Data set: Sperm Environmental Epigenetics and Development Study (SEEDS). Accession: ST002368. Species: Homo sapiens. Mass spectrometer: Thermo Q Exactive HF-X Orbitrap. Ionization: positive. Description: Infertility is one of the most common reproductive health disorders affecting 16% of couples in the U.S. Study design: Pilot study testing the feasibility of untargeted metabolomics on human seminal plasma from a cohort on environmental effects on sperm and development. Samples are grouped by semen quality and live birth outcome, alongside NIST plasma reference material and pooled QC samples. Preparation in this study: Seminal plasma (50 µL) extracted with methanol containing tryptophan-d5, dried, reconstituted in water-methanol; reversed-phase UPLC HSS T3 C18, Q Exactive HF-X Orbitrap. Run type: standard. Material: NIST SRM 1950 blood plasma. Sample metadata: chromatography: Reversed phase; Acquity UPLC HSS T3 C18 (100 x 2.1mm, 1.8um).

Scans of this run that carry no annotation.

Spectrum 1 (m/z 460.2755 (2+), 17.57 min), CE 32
>20% at m/z 264.269.
5-20% at m/z 85.028, 91.039, 97.028, 127.039, 176.971, 236.991, 237.989, 252.268, 265.272, 279.002, 279.998, 282.280, 339.205, 381.034, 382.032, 399.219, 520.511.

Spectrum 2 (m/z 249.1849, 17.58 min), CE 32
>20% at m/z 249.186.
5-20% at m/z 233.153.
<5% at m/z 96.937, 115.076, 131.002, 145.968, 147.991, 152.987, 161.095, 163.037, 186.992, 189.008, 201.003, 201.860, 208.881, 209.879, 219.003, 227.952.

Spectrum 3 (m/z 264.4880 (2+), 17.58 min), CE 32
>20% at m/z 220.444, 227.451, 227.952, 234.460, 236.458.
5-20% at m/z 74.937, 96.937, 128.964, 146.974, 208.883, 209.878, 210.880, 218.445, 229.448, 234.960, 236.957, 243.465, 289.917.

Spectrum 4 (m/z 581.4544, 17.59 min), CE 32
>20% at m/z 581.455.
5-20% at m/z 302.221.
<5% at m/z 104.107, 155.089, 191.105, 245.150, 253.100, 263.127, 268.960, 301.214, 302.796, 303.225, 317.208, 334.213.

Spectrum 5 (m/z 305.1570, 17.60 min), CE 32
>20% at m/z 202.873, 218.868, 220.884, 305.158.
5-20% at m/z 51.940, 67.935, 201.866, 203.880, 219.874, 234.899, 242.906, 290.963.
<5% at m/z 84.938, 216.890, 217.858, 221.885, 230.867, 276.851.

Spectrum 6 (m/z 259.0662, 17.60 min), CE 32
>20% at m/z 185.030, 215.040, 245.051.
5-20% at m/z 167.018, 183.016, 197.029, 201.026, 201.865, 213.027, 218.867, 219.876, 227.050.
<5% at m/z 67.935, 102.949, 170.119, 203.883, 220.883, 231.036.

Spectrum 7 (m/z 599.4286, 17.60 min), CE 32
>20% at m/z 599.435.
<5% at m/z 79.983, 200.820, 203.883, 222.855, 291.808, 308.803, 319.224, 321.240, 405.871, 435.912, 439.918, 453.927.

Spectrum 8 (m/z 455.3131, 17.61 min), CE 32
>20% at m/z 455.317.
<5% at m/z 69.097, 80.948, 203.882, 315.157, 387.723.

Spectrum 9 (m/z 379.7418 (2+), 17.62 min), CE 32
>20% at m/z 184.074, 370.737.
5-20% at m/z 86.097, 100.112, 125.000, 259.003, 363.239, 371.238, 379.742.
<5% at m/z 185.078, 256.005, 262.254, 363.740, 370.237.

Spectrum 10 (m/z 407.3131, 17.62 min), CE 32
>20% at m/z 407.313.
<5% at m/z 64.978, 184.073, 302.772.

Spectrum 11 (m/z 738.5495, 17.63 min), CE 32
>20% at m/z 738.549.
<5% at m/z 74.052, 82.055, 82.067, 159.929, 184.073, 203.054, 484.325, 576.498.

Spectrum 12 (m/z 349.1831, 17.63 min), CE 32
>20% at m/z 349.182.
5-20% at m/z 272.981, 320.959.
<5% at m/z 82.935, 139.015, 199.871, 200.879, 216.054, 216.876, 218.889, 302.814, 302.948.

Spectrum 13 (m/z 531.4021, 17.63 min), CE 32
>20% at m/z 531.404.
<5% at m/z 59.041, 134.009, 241.776.

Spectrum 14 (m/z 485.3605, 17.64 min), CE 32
>20% at m/z 485.364.
5-20% at m/z 219.064, 313.955, 467.345.
<5% at m/z 53.926, 123.955, 213.906, 218.963, 269.963, 426.237, 456.932.

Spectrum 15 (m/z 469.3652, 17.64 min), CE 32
>20% at m/z 189.016, 329.173.
5-20% at m/z 171.005.

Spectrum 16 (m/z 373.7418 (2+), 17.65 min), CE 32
>20% at m/z 86.097, 184.074, 284.265, 364.739.
5-20% at m/z 72.324, 88.154, 93.071, 165.090, 203.159, 283.262, 286.142, 306.944, 364.237, 365.242, 373.747, 496.248.

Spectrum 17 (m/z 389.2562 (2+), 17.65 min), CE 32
>20% at m/z 184.073, 286.144, 364.238, 364.737.
5-20% at m/z 86.096, 125.000, 250.255, 259.001, 286.645, 287.151, 293.152, 363.735, 373.743, 380.752, 389.260.
<5% at m/z 93.070, 279.138, 496.249.

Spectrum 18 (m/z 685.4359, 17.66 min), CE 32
>20% at m/z 685.434.
<5% at m/z 90.053, 184.073, 193.857, 317.209, 620.353.

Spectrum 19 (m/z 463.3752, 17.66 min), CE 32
>20% at m/z 184.072, 292.994, 303.811, 453.895.

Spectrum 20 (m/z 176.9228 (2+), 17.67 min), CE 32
>20% at m/z 84.938, 84.960, 87.044, 102.948, 115.954, 116.963, 118.943, 130.980, 131.951, 132.996, 133.966, 148.990, 178.902.
5-20% at m/z 100.957, 143.951, 149.023, 162.965, 163.005.

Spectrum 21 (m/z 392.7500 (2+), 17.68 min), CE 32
>20% at m/z 184.073, 383.744.
5-20% at m/z 86.096, 125.000, 259.001, 262.253, 383.248, 384.246, 392.751.
<5% at m/z 149.060, 185.076, 264.265.

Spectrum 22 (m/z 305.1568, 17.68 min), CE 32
>20% at m/z 202.873, 218.868, 220.884, 305.158.
5-20% at m/z 51.940, 67.935, 201.865, 203.880, 216.889, 219.875, 221.884, 234.899, 242.905, 290.961.
<5% at m/z 84.938, 102.948, 217.856, 230.866.

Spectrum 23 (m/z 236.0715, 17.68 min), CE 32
>20% at m/z 107.962, 125.972, 130.944, 174.006, 176.023, 189.957, 207.967.
5-20% at m/z 51.941, 80.948, 83.930, 105.034, 106.945, 106.964, 108.960, 119.950, 127.968, 175.997, 222.032.

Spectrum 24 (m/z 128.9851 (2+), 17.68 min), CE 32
>20% at m/z 97.004, 115.015.
5-20% at m/z 95.008, 96.938, 113.019, 127.035.

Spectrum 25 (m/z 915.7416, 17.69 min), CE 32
>20% at m/z 469.364.
5-20% at m/z 86.097, 146.982, 593.437, 770.520, 776.511.

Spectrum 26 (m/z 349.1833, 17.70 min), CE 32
>20% at m/z 349.183.
5-20% at m/z 272.982, 320.961.
<5% at m/z 82.944, 139.014, 200.879, 215.019, 216.875, 218.889, 302.945, 338.970.

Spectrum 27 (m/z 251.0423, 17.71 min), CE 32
>20% at m/z 98.984, 116.987, 161.011, 173.011, 210.876, 219.016.
5-20% at m/z 57.936, 85.066, 99.082, 132.979, 143.003, 149.025, 149.989, 158.998, 170.997, 191.027, 237.008, 251.044.

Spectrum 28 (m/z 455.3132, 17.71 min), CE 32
>20% at m/z 455.319.
5-20% at m/z 187.037, 188.041.
<5% at m/z 80.948, 189.044, 393.858, 396.674, 411.874, 441.908.

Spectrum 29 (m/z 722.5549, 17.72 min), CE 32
>20% at m/z 722.555.
<5% at m/z 184.074, 203.052, 542.493, 560.502.

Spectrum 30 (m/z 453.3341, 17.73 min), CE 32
>20% at m/z 187.037, 453.335.

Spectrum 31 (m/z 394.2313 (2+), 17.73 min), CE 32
>20% at m/z 86.097, 184.074, 338.165, 450.298.
5-20% at m/z 125.000, 163.016, 171.994, 189.006, 190.006, 240.056, 337.167, 339.167, 391.225, 451.308, 476.306, 502.328.
<5% at m/z 174.988, 226.038.

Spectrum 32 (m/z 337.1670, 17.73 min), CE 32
>20% at m/z 170.995, 174.990, 185.011, 189.006, 201.865, 202.873, 218.867, 220.884, 225.042, 290.964, 308.979, 337.167.
5-20% at m/z 67.935, 203.021, 203.877, 219.871, 239.058, 242.906.

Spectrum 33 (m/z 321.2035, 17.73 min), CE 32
>20% at m/z 188.877, 204.873, 206.889, 220.869, 222.884, 306.940, 321.203.
5-20% at m/z 72.937, 80.948, 84.937, 189.886, 202.880, 203.871, 205.881, 221.877, 236.897, 288.928, 289.182.

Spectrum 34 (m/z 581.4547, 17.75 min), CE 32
>20% at m/z 581.453.
5-20% at m/z 302.222.
<5% at m/z 80.948, 90.977.

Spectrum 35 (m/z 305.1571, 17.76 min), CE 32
>20% at m/z 202.873, 218.868, 220.884, 305.158.
5-20% at m/z 51.940, 67.935, 201.865, 203.880, 216.889, 219.875, 234.900, 242.905, 290.963.
<5% at m/z 84.938, 102.948, 221.883, 230.867, 232.884.

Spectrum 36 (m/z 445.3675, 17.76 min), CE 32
>20% at m/z 57.070, 69.070, 71.086, 81.070, 83.086, 95.086, 97.101, 109.102, 111.117, 139.076, 149.133, 165.055, 165.092, 193.087, 289.288, 307.301, 445.372.
5-20% at m/z 163.148.

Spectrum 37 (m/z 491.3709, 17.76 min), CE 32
>20% at m/z 491.371.
<5% at m/z 70.958, 80.948, 88.990, 93.057, 158.963, 203.884, 269.749, 302.771, 457.701.

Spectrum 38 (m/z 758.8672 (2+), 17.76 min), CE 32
>20% at m/z 184.074, 598.891.
5-20% at m/z 185.077, 439.918, 596.897, 599.888, 612.895, 613.900, 917.841.
<5% at m/z 125.000, 303.803, 405.875, 406.874, 435.923, 437.920, 584.910, 594.882, 597.892.

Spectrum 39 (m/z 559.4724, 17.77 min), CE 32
>20% at m/z 559.472.
5-20% at m/z 80.948, 81.070, 302.819.

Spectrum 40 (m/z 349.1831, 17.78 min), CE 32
>20% at m/z 349.183.
5-20% at m/z 272.982, 320.960.
<5% at m/z 80.948, 133.101, 139.016, 200.880, 216.876, 218.890, 228.874, 302.947.

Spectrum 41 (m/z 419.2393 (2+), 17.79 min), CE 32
>20% at m/z 86.097, 149.024, 184.074, 476.314, 477.320.
5-20% at m/z 71.086, 85.101, 107.049, 125.000, 155.962, 163.017, 189.006, 223.027, 312.149, 362.166, 417.238, 476.467, 526.331.

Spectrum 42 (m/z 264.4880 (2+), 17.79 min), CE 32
>20% at m/z 220.444, 227.451, 227.952, 234.459, 236.457.
5-20% at m/z 57.935, 74.938, 96.938, 135.970, 146.974, 209.879, 210.882, 220.946, 229.450, 234.959, 236.959, 243.465, 289.917.

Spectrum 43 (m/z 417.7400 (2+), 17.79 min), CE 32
>20% at m/z 86.096, 184.074, 358.171, 359.166, 476.314.
5-20% at m/z 81.070, 90.063, 91.054, 125.000, 151.074, 163.016, 309.151, 342.796, 357.152, 360.171, 477.317, 478.326, 526.331.

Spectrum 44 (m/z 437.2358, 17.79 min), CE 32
>20% at m/z 437.235.
<5% at m/z 184.071, 201.866, 203.880, 302.807, 399.360.

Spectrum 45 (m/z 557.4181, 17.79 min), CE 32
>20% at m/z 50.847, 510.518.

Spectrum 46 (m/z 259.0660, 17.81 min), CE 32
>20% at m/z 185.030, 215.040, 245.051.
5-20% at m/z 67.935, 167.019, 183.016, 197.030, 201.026, 201.867, 218.869, 219.876, 227.052, 231.036.
<5% at m/z 170.118, 199.057, 213.028, 220.882, 245.109.

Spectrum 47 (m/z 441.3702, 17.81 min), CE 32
>20% at m/z 171.006, 315.156.
5-20% at m/z 90.977.

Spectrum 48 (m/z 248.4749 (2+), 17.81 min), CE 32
>20% at m/z 99.044, 146.974, 147.991, 159.064, 186.006, 188.024, 189.007, 220.444, 227.452, 233.153, 234.030, 236.458.
5-20% at m/z 216.020, 227.952, 229.451, 235.023, 289.918, 302.782.

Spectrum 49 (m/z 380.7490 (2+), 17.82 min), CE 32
>20% at m/z 100.112, 184.073, 371.743.
5-20% at m/z 86.096, 101.115, 159.671, 221.153, 235.025, 259.000, 355.740, 372.244, 380.744, 472.256.

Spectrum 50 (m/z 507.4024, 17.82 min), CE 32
>20% at m/z 507.406.
<5% at m/z 56.375, 56.381, 62.876, 168.102, 176.676.

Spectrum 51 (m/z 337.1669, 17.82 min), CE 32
>20% at m/z 170.996, 174.990, 185.012, 189.006, 202.874, 203.021, 218.867, 220.884, 225.042, 239.057, 290.963, 308.977, 335.149, 337.169.
5-20% at m/z 199.028, 201.865, 219.874, 242.905.

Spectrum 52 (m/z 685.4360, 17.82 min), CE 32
>20% at m/z 184.074, 685.432.
5-20% at m/z 86.096.
<5% at m/z 125.000, 139.171, 149.878, 154.963, 264.270, 317.205, 373.691, 410.052.

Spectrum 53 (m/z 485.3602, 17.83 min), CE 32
>20% at m/z 219.063, 485.363.
5-20% at m/z 467.346.
<5% at m/z 53.926, 302.817, 313.960, 441.370.

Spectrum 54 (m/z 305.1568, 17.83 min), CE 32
>20% at m/z 202.873, 218.868, 220.884, 305.158.
5-20% at m/z 51.940, 67.935, 201.866, 203.880, 216.890, 219.875, 234.900, 242.906, 290.962.
<5% at m/z 84.938, 217.855, 221.885, 230.864, 272.953.

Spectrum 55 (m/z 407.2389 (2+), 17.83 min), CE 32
>20% at m/z 86.097, 163.015, 184.073, 338.164, 476.314, 502.331.
5-20% at m/z 95.085, 125.001, 171.993, 185.011, 186.010, 189.006, 190.004, 312.146, 337.166, 339.167, 417.239, 477.312.

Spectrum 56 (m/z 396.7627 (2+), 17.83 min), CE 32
>20% at m/z 184.073, 371.245, 371.745.
5-20% at m/z 86.096, 125.000, 259.002, 293.152, 293.654, 294.156, 372.245, 380.750, 496.247.
<5% at m/z 57.070, 185.077, 264.268, 300.160, 370.737, 387.757.

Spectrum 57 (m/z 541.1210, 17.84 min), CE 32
>20% at m/z 541.120.
<5% at m/z 159.030, 537.004.

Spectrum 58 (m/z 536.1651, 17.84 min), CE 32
>20% at m/z 281.053, 299.061.
5-20% at m/z 73.047, 91.055, 104.106, 129.850, 149.044, 167.055, 184.074, 223.059, 262.258, 302.781, 344.976, 359.025, 415.040.

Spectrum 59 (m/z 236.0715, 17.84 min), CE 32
>20% at m/z 51.940, 83.930, 107.962, 125.972, 130.943, 174.005, 176.024, 207.966.
5-20% at m/z 104.948, 108.959, 119.951, 131.951, 155.995, 175.996, 189.957, 204.018, 221.954, 222.032.

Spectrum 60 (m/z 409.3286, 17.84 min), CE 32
>20% at m/z 184.074, 409.330.
5-20% at m/z 86.096, 180.044, 370.245.
<5% at m/z 81.069, 104.107, 109.100, 147.022, 256.007, 258.139, 341.174, 370.748, 376.750.
